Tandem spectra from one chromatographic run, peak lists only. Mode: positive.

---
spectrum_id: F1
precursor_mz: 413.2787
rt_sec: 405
m_z: [102.0715, 111.1190, 120.9749, 133.0880, 134.0876, 141.9999, 144.0735, 166.0881, 177.1093, 188.1037, 189.0022, 199.1227, 200.1307, 210.1154, 221.1450, 232.1287, 254.1433, 261.2195, 318.2016, 319.1919, 329.1870, 329.6837, 333.1902, 341.2690, 349.1861, 351.2085, 358.7644, 377.2203, 379.2121, 392.7484]
relInt: [34, 31, 31, 49, 35, 36, 44, 80, 63, 80, 36, 51, 59, 80, 59, 69, 44, 36, 48, 41, 50, 36, 100, 31, 33, 31, 36, 31, 34, 34]

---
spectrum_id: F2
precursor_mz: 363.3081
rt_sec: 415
m_z: [111.1167, 133.0877, 153.0992, 158.0916, 161.1265, 195.1195, 226.9497, 249.1795, 250.0631, 297.1763, 297.2346, 299.1833, 301.2144, 307.2338, 309.1240, 319.2733, 361.2525, 361.3622]
relInt: [41, 41, 33, 39, 17, 9, 23, 26, 27, 100, 25, 26, 32, 26, 29, 22, 73, 36]

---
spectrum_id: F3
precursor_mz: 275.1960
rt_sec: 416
m_z: [120.0791, 128.1467, 189.1337, 221.1174, 257.1918, 257.2621, 273.0859, 273.1122, 273.1714, 273.2471, 275.1984]
relInt: [13, 13, 13, 14, 8, 18, 9, 14, 24, 3, 100]

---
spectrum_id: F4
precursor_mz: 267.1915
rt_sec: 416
m_z: [191.1783, 208.2672, 209.1988, 229.2134, 265.2008, 267.1921]
relInt: [39, 26, 23, 11, 10, 100]

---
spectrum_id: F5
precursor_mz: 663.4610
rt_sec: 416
m_z: [201.1710, 226.9411, 257.1184, 272.1461, 283.2638, 288.1442, 289.0605, 339.2499, 351.2497, 363.2191, 363.2826, 411.2309, 465.3037, 488.5952, 520.2567, 526.9056, 531.3097, 538.9754, 553.3100, 563.3361, 614.9899, 629.3566, 629.9309, 642.3799, 644.7479, 646.0170, 657.7654, 660.4697, 661.3689, 661.4099, 663.4629]
relInt: [7, 10, 15, 8, 9, 8, 9, 10, 10, 15, 9, 9, 7, 8, 7, 8, 10, 12, 9, 7, 7, 9, 8, 12, 14, 8, 7, 9, 9, 15, 100]

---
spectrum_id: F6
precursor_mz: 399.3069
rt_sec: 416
m_z: [114.0863, 119.0910, 172.1235, 197.1155, 211.2245, 238.7940, 254.0163, 261.9084, 281.2500, 291.1588, 291.9302, 297.1884, 309.1665, 310.2715, 311.2943, 319.1636, 320.8369, 359.1491, 364.3427, 377.1609, 380.3798, 382.3698, 396.3580, 397.0993, 397.1508, 397.2500, 397.2881, 399.3078]
relInt: [3, 8, 14, 11, 11, 4, 4, 11, 8, 7, 5, 11, 10, 13, 8, 7, 6, 10, 7, 8, 8, 14, 8, 9, 7, 8, 20, 100]

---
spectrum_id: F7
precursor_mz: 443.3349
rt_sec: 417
m_z: [77.0676, 236.9033, 245.1966, 248.1286, 253.1827, 297.0464, 331.1933, 345.2034, 346.9844, 380.2284, 383.1875, 401.2227, 431.3732, 441.2214, 441.3134, 443.3326]
relInt: [15, 11, 16, 8, 12, 12, 13, 12, 7, 5, 10, 15, 14, 11, 15, 100]

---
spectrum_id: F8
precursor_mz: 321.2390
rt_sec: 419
m_z: [113.1232, 122.9775, 135.0782, 151.1162, 187.1899, 217.1460, 217.1988, 235.1665, 243.8118, 252.2905, 259.0272, 266.7166, 308.1420, 311.1855, 317.9346, 319.0356, 319.1458, 319.2171, 321.2414]
relInt: [9, 9, 5, 9, 6, 7, 8, 10, 8, 6, 7, 1, 3, 7, 3, 7, 6, 10, 100]

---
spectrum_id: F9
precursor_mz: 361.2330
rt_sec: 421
m_z: [119.0368, 121.0341, 226.9501, 227.0251, 245.2278, 262.0760, 263.2275, 273.1978, 285.9828, 293.1388, 297.1579, 299.2081, 299.2804, 304.8459, 340.3507, 341.3538, 345.2331, 359.2452, 361.2343]
relInt: [1, 13, 9, 3, 10, 7, 10, 8, 3, 8, 12, 11, 7, 6, 4, 12, 6, 8, 100]

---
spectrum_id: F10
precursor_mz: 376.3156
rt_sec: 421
m_z: [107.0677, 119.9048, 151.0942, 153.1340, 157.0127, 160.0146, 195.1255, 242.9641, 263.2049, 264.2036, 269.2221, 287.2261, 295.8643, 299.9005, 300.2004, 309.2016, 310.2419, 311.2593, 324.2613, 338.1658, 350.0609, 355.2073, 356.2246, 374.2963, 376.3177]
relInt: [14, 10, 19, 3, 12, 5, 12, 8, 18, 8, 10, 13, 2, 12, 12, 6, 9, 11, 10, 5, 4, 11, 12, 15, 100]

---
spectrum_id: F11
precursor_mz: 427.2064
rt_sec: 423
m_z: [142.9380, 155.1725, 175.1841, 184.8905, 209.7863, 210.1093, 227.1659, 240.9269, 251.7848, 254.0542, 276.1597, 287.2258, 309.2784, 311.1953, 343.2610, 348.2644, 360.9693, 385.1729, 399.2755, 414.1175, 415.8405, 421.9793, 424.3703, 424.7681, 424.9527, 425.1893, 425.2131, 425.3179, 427.2102]
relInt: [7, 3, 5, 4, 4, 5, 4, 5, 4, 4, 5, 5, 3, 5, 6, 6, 4, 3, 3, 3, 3, 4, 4, 4, 4, 3, 4, 4, 100]

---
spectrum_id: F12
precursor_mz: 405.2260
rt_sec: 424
m_z: [112.9665, 135.0513, 173.1145, 185.0800, 194.1285, 217.0374, 243.0881, 255.0831, 260.9204, 269.3329, 272.1000, 279.1643, 297.1732, 322.7147, 325.2701, 325.6531, 325.7177, 326.2753, 326.3574, 327.0841, 339.2386, 344.2240, 345.2254, 362.3318, 366.3663, 389.2380, 403.1823, 403.2518, 403.3182]
relInt: [9, 11, 9, 8, 6, 10, 7, 8, 8, 9, 8, 11, 6, 6, 100, 9, 3, 17, 4, 10, 12, 2, 12, 5, 6, 7, 9, 11, 16]

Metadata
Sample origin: Homo sapiens
MS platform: maXis
Preparation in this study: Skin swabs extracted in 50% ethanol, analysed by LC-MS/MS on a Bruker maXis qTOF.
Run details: material: facial skin swab; time: day 1
Study: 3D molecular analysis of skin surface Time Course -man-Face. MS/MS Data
